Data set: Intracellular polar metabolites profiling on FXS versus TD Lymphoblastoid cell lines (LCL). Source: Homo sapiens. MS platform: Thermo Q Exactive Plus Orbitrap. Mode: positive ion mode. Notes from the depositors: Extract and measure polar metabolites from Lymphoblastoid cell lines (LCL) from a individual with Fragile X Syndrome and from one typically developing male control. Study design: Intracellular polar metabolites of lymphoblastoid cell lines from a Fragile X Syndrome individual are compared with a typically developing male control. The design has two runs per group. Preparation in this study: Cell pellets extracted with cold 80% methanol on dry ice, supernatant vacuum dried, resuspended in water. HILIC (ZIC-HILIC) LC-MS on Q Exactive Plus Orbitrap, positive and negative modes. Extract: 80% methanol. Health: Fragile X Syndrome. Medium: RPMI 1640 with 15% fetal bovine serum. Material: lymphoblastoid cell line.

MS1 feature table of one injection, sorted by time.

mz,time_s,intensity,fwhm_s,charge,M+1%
190.159,213,3.7e4,15,-,-
159.149,213,3.7e4,19,-,-
104.073,213,3.6e4,20,-,-
198.112,213,3.5e4,39,-,-
235.169,213,3.1e4,12,-,-
141.051,213,3.1e4,19,-,-
206.067,214,5.0e4,20,-,-
213.123,214,4.8e4,54,-,-
208.100,214,4.7e4,56,-,-
84.064,214,4.2e4,43,-,-
306.280,214,4.2e4,10,-,-
365.207,214,3.6e4,25,-,-
184.133,214,3.1e4,10,-,-
378.321,216,6.6e4,22,-,-
244.154,216,6.3e4,28,-,-
269.210,216,4.4e4,17,-,-
120.064,216,4.1e4,19,-,-
72.045,216,3.9e4,15,-,-
166.064,216,3.5e4,25,-,-
452.394,217,5.2e4,88,-,-
203.121,217,4.0e4,19,-,-
170.154,217,3.9e4,10,-,-
658.510,217,3.5e4,10,-,-
139.050,219,4.0e5,15,-,-
134.081,219,3.3e5,13,-,-
428.275,219,6.8e4,97,-,-
204.123,219,5.2e4,48,-,-
158.986,219,3.4e4,15,-,-
224.164,219,3.1e4,17,-,-
106.086,220,1.8e5,19,-,-
176.092,220,3.6e4,12,-,-
353.116,220,3.3e4,19,-,-
147.984,221,1.8e5,14,-,-
306.282,221,5.2e4,9,-,-
221.034,221,5.0e4,10,-,-
114.055,221,4.1e4,35,-,-
352.305,221,3.8e4,20,-,-
201.160,221,2.8e4,17,-,-
277.199,223,1.0e5,46,-,-
102.055,223,3.5e4,19,-,-
196.077,223,3.5e4,13,-,-
284.197,224,9.7e4,38,-,-
128.071,224,9.3e4,38,-,-
356.315,224,6.0e4,7,-,-
238.165,224,4.0e4,16,-,-
206.117,224,3.8e4,19,-,-
139.112,224,3.6e4,36,-,-
405.199,224,3.5e4,25,-,-
190.122,224,3.2e4,9,-,-
212.164,224,3.2e4,16,-,-
221.074,224,3.2e4,10,-,-
128.954,226,3.9e5,75,-,-
95.061,226,3.8e5,45,-,-
159.100,226,5.5e4,68,-,-
220.040,226,5.2e4,26,-,-
137.107,226,5.1e4,35,-,-
154.134,226,4.4e4,35,-,-
168.946,226,4.1e4,30,-,-
96.081,226,3.9e4,83,-,-
138.128,226,3.6e4,15,-,-
242.175,226,3.4e4,17,-,-
526.431,227,1.1e5,69,-,-
86.100,227,1.1e5,20,-,-
134.060,227,7.9e4,16,-,-
98.060,227,4.4e4,36,-,-
206.067,227,4.2e4,9,-,-
111.044,227,4.2e4,12,-,-
112.112,227,4.0e4,56,-,-
82.066,227,4.0e4,49,-,-
230.175,227,3.4e4,12,-,-
235.913,229,7.8e4,26,-,-
192.138,229,6.2e4,49,-,-
145.097,229,5.9e4,29,-,-
146.060,229,3.8e4,10,-,-
850.784,229,3.7e4,19,-,-
176.107,229,3.6e4,10,-,-
250.051,230,3.1e5,74,-,-
113.071,230,1.1e5,39,-,-
145.979,230,6.3e4,23,-,-
186.008,230,5.5e4,65,-,-
122.081,230,5.3e4,48,-,-
234.918,230,3.8e4,23,-,-
115.095,230,3.1e4,10,-,-
168.065,232,3.0e5,16,-,-
150.055,232,2.2e5,14,-,-
116.118,232,4.4e4,35,-,-
217.159,232,4.0e4,14,-,-
125.082,232,3.6e4,22,-,-
178.035,232,3.5e4,29,-,-
233.158,233,4.1e5,23,-,-
98.072,233,1.3e5,114,-,-
246.243,233,4.2e4,65,-,-
103.087,235,5.0e4,9,-,-
201.164,235,4.2e4,14,-,-
167.081,235,4.1e4,9,-,-
137.071,235,4.0e4,23,-,-
103.076,236,3.9e5,6,-,-
218.211,236,3.1e5,33,-,-
156.991,236,1.8e5,9,-,-
109.076,236,1.5e5,152,-,-
233.915,236,8.8e4,35,-,-
158.986,236,6.7e4,12,-,-
240.102,236,6.2e4,17,-,-
185.111,236,6.0e4,64,-,-
158.081,236,5.8e4,20,-,-
383.217,236,5.5e4,85,-,-
213.127,236,5.5e4,10,-,-
157.097,236,5.1e4,30,-,-
188.164,236,4.0e4,38,-,-
105.045,236,4.0e4,22,-,-
160.901,236,3.7e4,39,-,-
190.159,236,3.6e4,9,-,-
151.061,236,3.0e4,12,-,-
209.102,237,1.8e5,25,-,-
313.175,237,6.1e4,46,-,-
172.169,237,5.0e4,58,-,-
343.340,237,5.0e4,23,-,-
171.138,237,4.9e4,74,-,-
226.128,237,4.9e4,16,-,-
95.086,237,4.3e4,54,-,-
116.144,237,3.7e4,12,-,-
187.180,239,5.1e4,16,-,-
658.510,239,3.6e4,13,-,-
166.064,239,3.4e4,13,-,-
176.092,240,5.5e4,14,-,-
89.060,240,4.1e4,10,-,-
455.185,242,2.0e5,9,-,-
372.319,242,7.9e4,17,-,-
306.072,242,7.6e4,6,-,-
167.118,242,4.9e4,80,-,-
141.066,242,3.8e4,23,-,-
182.118,242,3.7e4,12,-,-
172.043,243,1.5e5,24,-,-
120.064,243,3.3e4,14,-,-
677.297,245,1.0e5,7,-,-
91.030,245,7.3e4,101,-,-
201.196,246,2.9e5,37,-,-
489.213,246,2.8e5,17,1,26
84.081,246,2.6e5,23,-,-
203.175,246,1.8e5,24,-,-
142.159,246,7.9e4,42,-,-
289.256,246,7.9e4,32,-,-
204.138,246,6.1e4,68,-,-
104.098,246,4.9e4,35,-,-
227.102,246,4.8e4,9,-,-
335.106,248,3.8e5,27,1,25
83.085,248,1.3e5,6,-,-
84.064,248,4.6e4,22,-,-
169.134,249,2.9e5,19,-,-
688.311,249,2.6e5,27,-,-
269.180,249,1.2e5,21,-,-
128.107,249,9.4e4,34,-,-
104.097,249,9.0e4,23,-,-
708.297,249,8.8e4,9,-,-
487.188,249,8.0e4,32,-,-
145.133,249,7.8e4,116,-,-
290.074,249,7.0e4,13,-,-
253.180,249,6.7e4,27,-,-
100.273,249,5.9e4,11,-,-
365.207,249,5.6e4,19,-,-
82.066,249,5.1e4,13,-,-
222.160,250,2.0e5,17,-,-
222.072,250,1.7e5,11,-,-
73.814,250,1.5e5,7,-,-
104.118,250,6.7e4,27,-,-
274.237,250,6.7e4,22,-,-
148.133,250,6.2e4,88,-,-
112.095,250,6.2e4,85,-,-
104.074,250,5.1e4,17,-,-
923.396,252,2.3e5,20,1,49
104.111,252,2.2e5,32,-,-
83.086,252,1.9e5,10,-,-
107.061,252,1.7e5,73,-,-
100.824,252,1.6e5,9,-,-
197.165,252,1.4e5,13,-,-
108.081,252,1.4e5,23,-,-
243.185,252,1.3e5,24,-,-
282.053,252,1.2e5,16,-,-
711.388,252,1.2e5,19,-,-
153.139,252,9.3e4,26,-,-
123.092,252,8.4e4,29,-,-
128.143,252,7.7e4,10,-,-
180.065,252,7.7e4,10,-,-
76.257,252,7.4e4,11,-,-
286.237,252,6.7e4,10,-,-
270.315,252,6.4e4,29,-,-
87.094,252,6.3e4,45,-,-
156.158,252,6.3e4,9,-,-
288.253,253,3.8e5,30,-,-
285.124,253,3.7e5,29,-,-
481.180,253,3.2e5,20,-,-
466.209,253,2.5e5,29,-,-
262.069,253,2.4e5,6,-,-
99.092,253,2.1e5,13,-,-
190.051,253,1.6e5,6,-,-
164.107,253,1.4e5,16,-,-
281.164,253,1.4e5,23,-,-
186.222,253,1.3e5,65,-,-
702.288,253,1.1e5,20,-,-
351.267,253,1.1e5,20,-,-
